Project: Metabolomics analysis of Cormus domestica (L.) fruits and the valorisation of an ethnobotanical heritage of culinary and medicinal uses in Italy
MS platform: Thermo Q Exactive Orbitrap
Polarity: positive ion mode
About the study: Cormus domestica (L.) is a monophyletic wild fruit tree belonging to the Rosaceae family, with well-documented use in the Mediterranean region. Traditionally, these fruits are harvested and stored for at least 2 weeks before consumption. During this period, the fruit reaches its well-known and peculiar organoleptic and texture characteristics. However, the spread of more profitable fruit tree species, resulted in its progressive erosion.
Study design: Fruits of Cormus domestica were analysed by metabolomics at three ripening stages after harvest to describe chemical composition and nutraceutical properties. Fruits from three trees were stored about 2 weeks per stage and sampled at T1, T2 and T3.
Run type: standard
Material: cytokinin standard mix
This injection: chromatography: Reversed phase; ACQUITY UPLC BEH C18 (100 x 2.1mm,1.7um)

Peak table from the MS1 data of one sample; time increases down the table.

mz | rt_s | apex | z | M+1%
101.060 | 743 | 4.1e5 | - | -
90.091 | 743 | 3.6e5 | - | -
153.070 | 743 | 3.1e5 | - | -
138.055 | 743 | 2.7e5 | - | -
91.980 | 743 | 4.9e5 | - | -
295.151 | 743 | 4.0e5 | - | -
267.120 | 743 | 4.0e5 | - | -
187.094 | 743 | 3.7e5 | - | -
269.172 | 743 | 3.2e5 | - | -
116.070 | 743 | 3.0e5 | - | -
269.247 | 743 | 3.0e5 | - | -
161.059 | 744 | 5.1e5 | - | -
146.081 | 744 | 3.5e5 | - | -
498.901 | 744 | 2.0e6 | - | -
622.841 | 744 | 4.2e5 | - | -
149.007 | 745 | 1.0e6 | - | -
113.107 | 745 | 4.6e5 | - | -
306.932 | 745 | 2.9e5 | - | -
302.859 | 745 | 3.5e5 | - | -
337.271 | 745 | 3.0e5 | - | -
178.983 | 745 | 3.5e5 | - | -
832.820 | 745 | 3.5e5 | - | -
100.076 | 745 | 3.0e5 | - | -
257.136 | 745 | 2.7e5 | - | -
297.196 | 746 | 1.6e6 | - | -
907.771 | 746 | 1.2e6 | - | -
881.755 | 746 | 9.8e5 | - | -
854.728 | 746 | 9.4e5 | - | -
267.032 | 746 | 6.4e5 | - | -
639.495 | 746 | 4.7e5 | - | -
363.929 | 746 | 3.3e5 | - | -
575.412 | 746 | 3.3e5 | - | -
283.151 | 746 | 3.0e5 | - | -
262.992 | 746 | 2.9e5 | - | -
193.119 | 746 | 2.8e5 | - | -
125.096 | 746 | 2.8e5 | - | -
162.950 | 746 | 4.5e5 | - | -
420.885 | 746 | 4.2e5 | - | -
196.014 | 746 | 3.8e5 | - | -
442.845 | 746 | 3.8e5 | - | -
585.354 | 746 | 2.8e5 | - | -
271.151 | 746 | 2.8e5 | - | -
193.995 | 746 | 2.7e5 | - | -
255.149 | 746 | 4.0e5 | - | -
245.078 | 747 | 6.4e5 | - | -
251.125 | 747 | 5.1e5 | - | -
452.858 | 747 | 4.1e5 | - | -
158.096 | 747 | 3.9e5 | - | -
132.102 | 747 | 3.8e5 | - | -
517.370 | 747 | 3.6e5 | - | -
241.141 | 747 | 1.3e6 | - | -
128.143 | 747 | 8.5e5 | - | -
242.925 | 747 | 6.4e5 | - | -
408.919 | 747 | 5.0e5 | - | -
442.300 | 747 | 4.5e5 | - | -
229.086 | 747 | 4.3e5 | - | -
123.091 | 747 | 3.2e5 | - | -
289.177 | 747 | 3.0e5 | - | -
108.081 | 747 | 8.4e5 | - | -
164.946 | 747 | 4.0e5 | - | -
252.960 | 747 | 3.8e5 | - | -
159.967 | 747 | 3.5e5 | - | -
193.008 | 747 | 3.2e5 | - | -
241.104 | 747 | 3.0e5 | - | -
173.036 | 747 | 2.7e5 | - | -
255.120 | 748 | 5.5e5 | - | -
352.897 | 748 | 4.9e5 | - | -
142.084 | 748 | 3.6e5 | - | -
227.969 | 748 | 3.5e5 | - | -
369.297 | 748 | 2.9e5 | - | -
140.068 | 748 | 4.6e5 | - | -
548.402 | 748 | 4.1e5 | - | -
243.287 | 748 | 3.8e5 | - | -
379.245 | 748 | 3.1e5 | - | -
149.023 | 748 | 1.6e6 | - | -
908.774 | 748 | 7.5e5 | - | -
155.067 | 748 | 3.7e5 | - | -
125.096 | 748 | 3.6e5 | - | -
331.216 | 749 | 4.2e5 | - | -
349.234 | 749 | 3.6e5 | - | -
297.240 | 749 | 3.6e5 | - | -
211.144 | 749 | 3.4e5 | - | -
149.006 | 749 | 9.3e5 | - | -
115.075 | 749 | 4.5e5 | - | -
501.375 | 749 | 2.8e5 | - | -
237.074 | 749 | 2.7e5 | - | -
133.030 | 749 | 5.7e5 | - | -
133.040 | 750 | 4.4e5 | - | -
335.125 | 750 | 5.9e5 | - | -
167.067 | 750 | 4.0e5 | - | -
210.905 | 750 | 3.6e5 | - | -
337.198 | 750 | 3.2e5 | - | -
832.240 | 750 | 5.3e5 | - | -
136.969 | 750 | 3.4e5 | - | -
157.002 | 750 | 3.2e5 | - | -
149.023 | 751 | 1.3e6 | - | -
381.261 | 751 | 4.2e5 | - | -
834.238 | 751 | 3.6e5 | - | -
206.987 | 751 | 3.5e5 | - | -
363.929 | 751 | 3.3e5 | - | -
100.076 | 751 | 3.0e5 | - | -
109.101 | 751 | 3.0e5 | - | -
369.297 | 751 | 3.9e5 | - | -
149.972 | 751 | 3.7e5 | - | -
197.128 | 751 | 3.3e5 | - | -
180.135 | 751 | 1.1e6 | - | -
127.073 | 752 | 3.4e5 | - | -
367.245 | 752 | 3.2e5 | - | -
307.224 | 752 | 2.7e5 | - | -
880.744 | 752 | 7.7e5 | - | -
437.345 | 752 | 3.3e5 | - | -
91.039 | 752 | 3.2e5 | - | -
314.931 | 752 | 3.0e5 | - | -
554.462 | 752 | 4.9e5 | - | -
185.078 | 753 | 4.9e5 | - | -
155.154 | 753 | 4.0e5 | - | -
90.091 | 753 | 3.6e5 | - | -
89.115 | 753 | 9.2e5 | - | -
584.837 | 753 | 3.7e5 | - | -
283.263 | 753 | 3.4e5 | - | -
75.100 | 753 | 1.3e6 | - | -
634.875 | 753 | 1.0e6 | - | -
269.136 | 753 | 5.3e5 | - | -
173.036 | 753 | 3.5e5 | - | -
235.910 | 754 | 4.9e5 | - | -
372.319 | 754 | 3.8e5 | - | -
199.094 | 754 | 7.1e5 | - | -
516.849 | 754 | 5.1e5 | - | -
207.099 | 754 | 4.5e5 | - | -
136.112 | 754 | 5.4e5 | - | -
272.944 | 755 | 1.2e6 | - | -
183.099 | 755 | 5.1e5 | - | -
185.042 | 755 | 4.9e5 | - | -
420.885 | 755 | 4.3e5 | - | -
187.094 | 755 | 3.6e5 | - | -
210.905 | 755 | 3.5e5 | - | -
121.983 | 755 | 3.4e5 | - | -
149.972 | 755 | 3.3e5 | - | -
281.136 | 755 | 3.2e5 | - | -
265.141 | 755 | 3.1e5 | - | -
289.177 | 755 | 2.9e5 | - | -
307.977 | 755 | 2.7e5 | - | -
146.081 | 755 | 3.3e5 | - | -
334.915 | 755 | 2.9e5 | - | -
211.130 | 755 | 4.1e5 | - | -
241.104 | 755 | 3.4e5 | - | -
243.287 | 755 | 3.4e5 | - | -
207.001 | 756 | 4.2e5 | - | -
172.094 | 756 | 3.5e5 | - | -
169.980 | 756 | 3.0e5 | - | -
560.871 | 756 | 1.1e6 | - | -
155.032 | 756 | 4.0e5 | - | -
351.250 | 756 | 3.7e5 | - | -
123.091 | 756 | 3.3e5 | - | -
413.301 | 756 | 2.9e5 | - | -
173.078 | 756 | 2.4e6 | - | -
879.740 | 756 | 9.5e5 | - | -
149.019 | 756 | 7.5e5 | - | -
197.128 | 756 | 4.1e5 | - | -
130.965 | 756 | 3.1e5 | - | -
379.245 | 756 | 3.0e5 | - | -
283.151 | 756 | 3.0e5 | - | -
149.023 | 756 | 1.6e6 | - | -
361.234 | 756 | 4.0e5 | - | -
249.109 | 756 | 3.5e5 | - | -
204.969 | 756 | 3.3e5 | - | -
143.068 | 756 | 3.1e5 | - | -
141.958 | 757 | 9.7e5 | - | -
764.833 | 757 | 5.8e5 | - | -
205.086 | 757 | 4.0e5 | - | -
584.837 | 757 | 3.7e5 | - | -
141.091 | 757 | 3.0e5 | - | -
84.081 | 757 | 5.5e5 | - | -
239.089 | 757 | 4.8e5 | - | -
367.245 | 757 | 3.6e5 | - | -
104.070 | 757 | 3.4e5 | - | -
201.073 | 757 | 4.6e5 | - | -
104.107 | 757 | 3.7e5 | - | -
252.960 | 757 | 3.6e5 | - | -
159.967 | 757 | 3.6e5 | - | -
100.076 | 757 | 3.4e5 | - | -
237.146 | 758 | 9.3e5 | - | -
209.078 | 758 | 6.3e5 | - | -
255.232 | 758 | 3.7e5 | - | -
262.992 | 758 | 3.2e5 | - | -
133.039 | 758 | 4.9e5 | - | -
178.983 | 758 | 3.2e5 | - | -
523.599 | 758 | 2.7e5 | - | -
155.068 | 758 | 4.1e5 | - | -
162.030 | 758 | 3.7e5 | - | -
622.841 | 758 | 3.6e5 | - | -
125.096 | 758 | 3.5e5 | - | -
155.107 | 758 | 3.1e5 | - | -
161.056 | 759 | 5.8e5 | - | -
135.992 | 759 | 2.8e5 | - | -
149.006 | 759 | 9.7e5 | - | -
136.000 | 759 | 4.3e5 | - | -
109.101 | 759 | 3.2e5 | - | -
315.886 | 759 | 3.4e5 | - | -
132.102 | 759 | 3.2e5 | - | -
